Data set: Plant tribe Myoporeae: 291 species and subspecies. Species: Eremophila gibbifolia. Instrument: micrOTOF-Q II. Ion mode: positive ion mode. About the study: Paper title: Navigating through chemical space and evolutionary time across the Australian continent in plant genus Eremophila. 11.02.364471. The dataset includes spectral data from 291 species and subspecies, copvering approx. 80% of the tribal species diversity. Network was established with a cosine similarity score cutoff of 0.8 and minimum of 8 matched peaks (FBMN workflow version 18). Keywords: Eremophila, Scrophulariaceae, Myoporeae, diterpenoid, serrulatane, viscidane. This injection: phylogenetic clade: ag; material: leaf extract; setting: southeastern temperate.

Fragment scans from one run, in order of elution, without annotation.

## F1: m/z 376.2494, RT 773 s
126.0566 44
208.1432 69
209.1288 325
210.1217 61
218.1298 73
219.1198 46
274.1909 44
275.1727 117
276.1834 44
292.2035 701
293.1883 763
294.1904 99
302.1848 999
303.1876 195
358.2435 189
359.2539 48

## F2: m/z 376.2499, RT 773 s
126.0506 58
208.1424 68
209.1279 416
210.1275 48
218.1307 71
275.1749 105
276.1785 50
292.2014 830
293.1871 743
294.1877 146
302.1855 999
303.1880 237
358.2487 174
359.2487 56

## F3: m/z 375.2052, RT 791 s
67.0529 285
83.0531 279
95.0492 820
95.0864 340
173.1285 301
191.1355 290
201.1311 469
202.1263 380
292.2030 430
302.1891 999
358.2654 447

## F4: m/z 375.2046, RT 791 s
67.0521 240
81.0762 174
83.0529 485
95.0499 999
113.0956 211
123.0719 168
173.1311 203
175.1408 223
192.1433 168
201.1305 882
233.1461 183
245.1492 191
292.1991 251
293.1883 497
297.1779 211
297.2258 171
302.1880 437
315.1965 448

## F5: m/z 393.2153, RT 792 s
67.0575 61
95.0480 143
125.1155 52
133.1012 95
173.1311 69
175.1451 169
191.1427 304
201.1247 147
205.1620 62
219.1397 185
237.1492 44
245.1509 56
255.1632 62
292.2010 53
297.1690 173
315.2022 62
376.2571 999
377.2622 256

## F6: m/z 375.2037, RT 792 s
67.0526 393
83.0485 719
95.0494 999
95.0860 201
113.0945 226
133.1017 181
149.0928 95
163.1460 105
173.1292 127
187.1130 121
191.1454 218
201.1281 595
219.1362 100
241.1263 111
292.2062 257
293.1910 173
302.1975 99
315.1957 410

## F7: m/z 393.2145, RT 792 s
67.0525 104
95.0479 310
95.0852 152
119.0872 111
133.1004 299
173.1367 95
175.1458 174
191.1421 555
201.1268 386
219.1393 299
237.1545 92
255.1582 108
269.1885 90
297.1649 460
298.1722 110
315.1942 104
376.2562 999
377.2582 328

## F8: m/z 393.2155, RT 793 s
95.0484 470
107.0849 131
113.0944 132
119.0845 238
133.1000 387
159.1123 159
175.1460 245
191.1433 702
201.1250 795
203.1440 151
209.1523 140
219.1365 819
237.1496 233
255.1528 210
297.1759 254
315.1823 186
376.2593 999
377.2632 319

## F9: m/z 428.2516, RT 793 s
95.0476 605
95.0851 175
113.0951 563
119.0860 242
133.1000 263
175.1490 166
191.1422 668
201.1264 999
202.1287 235
219.1354 403
231.1375 167
237.1476 392
255.1552 192
297.1795 583
315.2008 432
316.1927 209
333.2005 154
375.2117 400

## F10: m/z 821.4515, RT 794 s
113.0963 342
175.1440 159
201.1240 130
205.1696 77
297.1737 599
298.1807 124
309.1696 214
310.1815 96
315.1938 215
316.1902 127
323.1902 85
333.2085 223
357.2093 199
375.2174 999
376.2203 303
393.2250 334
394.2383 148
411.2350 92

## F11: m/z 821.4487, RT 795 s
113.0972 188
175.1492 91
201.1268 84
203.1394 71
205.1587 70
297.1732 524
298.1754 97
309.1716 266
315.1898 247
333.2066 273
334.2119 69
357.2018 193
358.2083 103
375.2149 999
376.2184 301
393.2245 552
394.2173 157
411.2384 90

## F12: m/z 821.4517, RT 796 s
113.0970 227
175.1492 115
201.1314 134
203.1412 126
247.1316 82
255.1586 86
297.1747 613
309.1685 279
315.1932 312
316.1943 81
333.2066 180
357.2110 237
375.2156 999
375.3249 122
376.2176 315
393.2232 570
394.2262 146
411.2405 97

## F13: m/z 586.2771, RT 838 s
121.0566 50
145.1031 53
231.1338 86
243.1021 131
244.1274 55
261.1113 999
262.1145 264
279.1263 162
359.0931 50

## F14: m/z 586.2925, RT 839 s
185.1685 48
215.1001 48
231.1319 88
243.1019 75
244.1065 37
261.1092 999
261.2021 85
262.1164 109
263.1169 40
279.1231 81
323.1572 40

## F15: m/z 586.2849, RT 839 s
189.0975 39
203.1946 35
231.1320 49
243.1002 113
244.1084 50
261.1104 999
262.1180 101
279.1188 61

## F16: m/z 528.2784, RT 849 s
81.0696 56
117.0745 59
135.1248 89
149.0564 59
159.1216 59
163.0779 71
187.1451 57
199.1035 60
233.1605 109
234.1602 69
243.0996 123
261.1125 999
262.1196 212
279.1206 615
280.1274 139

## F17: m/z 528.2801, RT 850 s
91.0376 55
119.0852 49
133.0993 79
153.0913 51
177.0867 92
187.1085 57
187.1476 119
215.1468 107
225.0826 65
233.1407 66
243.1045 114
261.1121 999
262.1085 126
279.1193 697
280.1411 53

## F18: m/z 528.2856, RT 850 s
79.0763 48
151.0719 51
159.1150 51
164.0782 47
177.0881 55
189.1646 63
191.1648 48
215.1409 87
216.1464 50
233.1525 213
234.1672 49
235.1733 47
243.1000 99
260.1130 53
261.1111 999
262.1129 243
279.1206 614
280.1248 145

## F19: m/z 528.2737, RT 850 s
95.0807 35
105.0769 52
133.1014 96
151.0898 47
164.0055 39
177.0903 56
187.1453 55
191.0992 44
215.1079 37
215.1489 66
233.1530 143
243.1001 89
261.1095 999
262.1171 142
278.8729 45
279.1243 442
279.1838 57
280.1296 42

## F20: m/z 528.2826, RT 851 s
109.0984 69
133.0968 53
135.1169 41
146.0606 39
147.1211 51
149.0594 52
153.0838 53
177.0936 38
215.1350 60
233.1473 79
234.1518 37
243.1032 125
261.1112 999
262.1148 123
279.1203 516
280.1183 68

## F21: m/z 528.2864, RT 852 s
109.1045 46
123.0702 62
133.1005 58
145.1508 47
163.0673 52
164.0838 58
177.0941 56
190.1655 46
215.1407 72
217.1511 42
233.1143 69
233.1547 147
243.1041 118
261.1127 999
261.1932 67
262.1126 248
279.1222 417
280.1268 88

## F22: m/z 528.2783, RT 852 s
109.0980 50
145.0991 39
159.1131 40
164.0817 55
165.0888 46
177.0874 77
197.1010 42
215.1436 93
216.1605 41
221.0697 40
233.1579 114
243.0970 55
261.1122 999
262.1115 219
263.1155 49
279.1218 464
280.1178 100

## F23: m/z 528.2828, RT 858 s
131.0832 47
133.1000 58
189.1702 54
215.1058 70
215.1483 68
233.1571 81
234.1552 50
243.1010 124
261.1115 999
262.1125 173
279.1213 581
280.1292 123

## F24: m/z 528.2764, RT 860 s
151.0900 49
159.0834 52
215.1030 72
215.1396 121
233.1510 70
243.1011 96
261.1117 999
262.1138 232
279.1255 601
280.1259 166

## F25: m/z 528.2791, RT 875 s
81.0697 52
109.0999 64
125.1000 41
133.1000 52
163.0611 42
163.0862 42
163.1149 53
215.1001 85
215.1390 85
225.0935 51
233.1517 172
243.1081 115
261.1096 999
262.1171 238
263.1402 49
279.1195 426
280.1250 89
281.1226 40

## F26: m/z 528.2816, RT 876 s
81.0709 42
119.0856 53
125.0961 42
131.0847 42
135.1174 51
151.0909 42
177.0900 84
187.1443 71
189.1529 46
191.1092 44
215.1451 122
233.1118 69
233.1527 216
243.1011 56
261.1110 999
262.1161 132
279.1223 511
280.1136 63

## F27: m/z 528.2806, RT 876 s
81.0727 36
109.0996 41
125.0718 34
131.0944 37
135.1147 53
151.0736 45
163.0714 34
177.0932 84
187.1546 50
215.1414 176
233.1160 32
233.1541 194
243.1009 143
244.0948 39
261.1097 999
262.1185 202
279.1195 545
280.1302 63

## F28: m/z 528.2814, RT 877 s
95.0776 31
133.1006 26
151.1359 37
157.1030 27
177.0892 36
187.1501 42
191.0888 29
215.1073 53
215.1485 95
233.1541 119
243.0976 60
244.0980 34
261.1101 999
262.1168 220
279.1224 442
280.1230 126
280.2030 31
281.1361 28

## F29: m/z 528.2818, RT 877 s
119.0858 48
133.1037 45
135.1205 51
145.1004 29
164.0764 32
177.0900 77
187.1226 30
187.1490 31
191.1130 45
215.1079 50
215.1429 95
233.1555 117
243.1041 76
261.1101 999
262.1143 128
278.7961 30
279.1206 431
280.1271 86

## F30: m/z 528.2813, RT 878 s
133.1000 27
139.0692 28
145.1061 64
151.0764 39
163.0810 40
165.0897 47
173.1014 28
173.1352 29
177.0906 29
187.1552 35
215.1383 64
233.1528 128
234.1519 31
243.0960 122
261.1110 999
262.1149 177
279.1241 473
280.1287 76
